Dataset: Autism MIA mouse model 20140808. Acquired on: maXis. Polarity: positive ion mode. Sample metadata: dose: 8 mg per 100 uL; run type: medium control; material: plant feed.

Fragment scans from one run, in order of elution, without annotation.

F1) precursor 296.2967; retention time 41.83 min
# high, > 50 %
296.297 / 226.950 / 158.965
# mid, 10–50 %
91.043 / 294.186 / 189.040 / 156.134 / 240.230 / 169.156 / 294.224 / 192.076 / 84.040 / 154.046 / 97.060 / 291.752
# low, ≤ 10 %
209.783 / 294.278

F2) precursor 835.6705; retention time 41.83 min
# high, > 50 %
835.673 / 653.466
# mid, 10–50 %
777.607 / 184.077 / 832.634 / 652.594 / 363.972 / 655.480 / 702.855 / 654.602 / 832.696 / 215.143 / 356.212 / 427.261 / 833.541 / 158.975 / 776.463 / 275.162 / 688.440 / 400.212 / 833.596 / 391.235

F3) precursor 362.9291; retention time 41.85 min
# high, > 50 %
226.955
# mid, 10–50 %
158.964 / 361.185 / 139.043 / 361.241 / 226.124 / 275.201 / 105.874 / 305.249 / 360.316 / 360.199 / 361.275 / 125.107 / 361.321 / 307.268 / 344.342 / 251.125 / 330.200 / 247.914 / 302.969 / 227.964

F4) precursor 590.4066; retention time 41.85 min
# high, > 50 %
587.568 / 587.450 / 588.421 / 520.324 / 587.406 / 513.139 / 347.312 / 575.255 / 533.235
# mid, 10–50 %
325.200 / 365.222 / 221.083 / 453.326 / 454.970 / 527.462 / 164.928 / 226.950 / 576.348 / 214.051 / 295.221 / 522.481 / 475.384

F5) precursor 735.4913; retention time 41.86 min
# high, > 50 %
735.485 / 731.519
# mid, 10–50 %
733.532 / 365.727 / 732.489 / 153.052 / 265.172 / 548.977 / 733.551 / 385.844 / 569.835 / 351.226 / 536.370 / 733.507 / 475.284 / 605.398 / 574.035 / 648.560 / 400.005 / 47.947 / 478.303 / 631.562

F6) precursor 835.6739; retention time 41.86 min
# high, > 50 %
652.596 / 835.662 / 653.475 / 651.445 / 654.604 / 653.612 / 779.491
# mid, 10–50 %
226.954 / 653.416 / 128.083 / 777.586 / 778.483 / 833.608 / 133.099 / 184.082 / 185.096 / 497.212 / 833.694 / 125.000 / 146.981 / 655.486 / 216.066

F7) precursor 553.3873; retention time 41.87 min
# high, > 50 %
553.386 / 550.625
# mid, 10–50 %
551.424 / 550.358 / 551.359 / 121.106 / 204.107 / 430.272 / 352.345 / 488.294 / 488.186 / 518.325 / 305.159 / 389.337 / 183.055 / 228.201 / 365.248 / 486.261 / 267.151 / 244.139 / 417.976 / 380.289

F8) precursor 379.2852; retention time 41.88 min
# high, > 50 %
379.280 / 377.243
# mid, 10–50 %
313.208 / 165.086 / 116.071 / 265.259 / 363.350 / 259.108 / 377.166 / 377.316 / 279.158 / 376.167 / 377.202 / 364.314 / 333.166 / 153.124 / 311.129 / 237.108 / 373.101 / 376.787
# low, ≤ 10 %
189.108

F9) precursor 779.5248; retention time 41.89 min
# high, > 50 %
777.564 / 426.296 / 184.079 / 261.836 / 357.091 / 647.557 / 292.198 / 356.235 / 226.953 / 366.237 / 313.284 / 371.161 / 499.299
# mid, 10–50 %
395.274 / 441.291 / 135.122 / 141.169 / 762.061 / 758.666 / 193.031 / 235.216 / 594.490

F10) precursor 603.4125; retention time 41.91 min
# high, > 50 %
603.407
# mid, 10–50 %
601.372 / 601.464 / 227.808 / 121.067 / 535.398 / 172.975 / 469.929 / 330.254 / 303.223 / 368.742 / 409.259 / 248.146 / 413.940 / 517.368 / 174.136 / 247.000 / 321.197 / 322.253 / 188.035 / 283.211 / 395.341

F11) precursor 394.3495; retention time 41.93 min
# high, > 50 %
325.211 / 394.351 / 392.253 / 133.913 / 152.129 / 143.087 / 332.173 / 392.304 / 134.098 / 392.330 / 375.318 / 379.310 / 100.078 / 120.086 / 276.126
# mid, 10–50 %
224.149 / 275.277 / 378.357 / 142.121 / 265.185 / 336.198 / 267.037

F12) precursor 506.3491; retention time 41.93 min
# high, > 50 %
506.351 / 504.312
# mid, 10–50 %
206.081 / 439.152 / 469.143 / 503.363 / 102.071 / 251.185 / 356.096 / 504.452 / 371.159 / 463.328 / 197.976 / 287.151 / 183.969 / 435.312 / 217.027 / 257.191 / 464.313 / 504.380 / 226.223 / 282.278
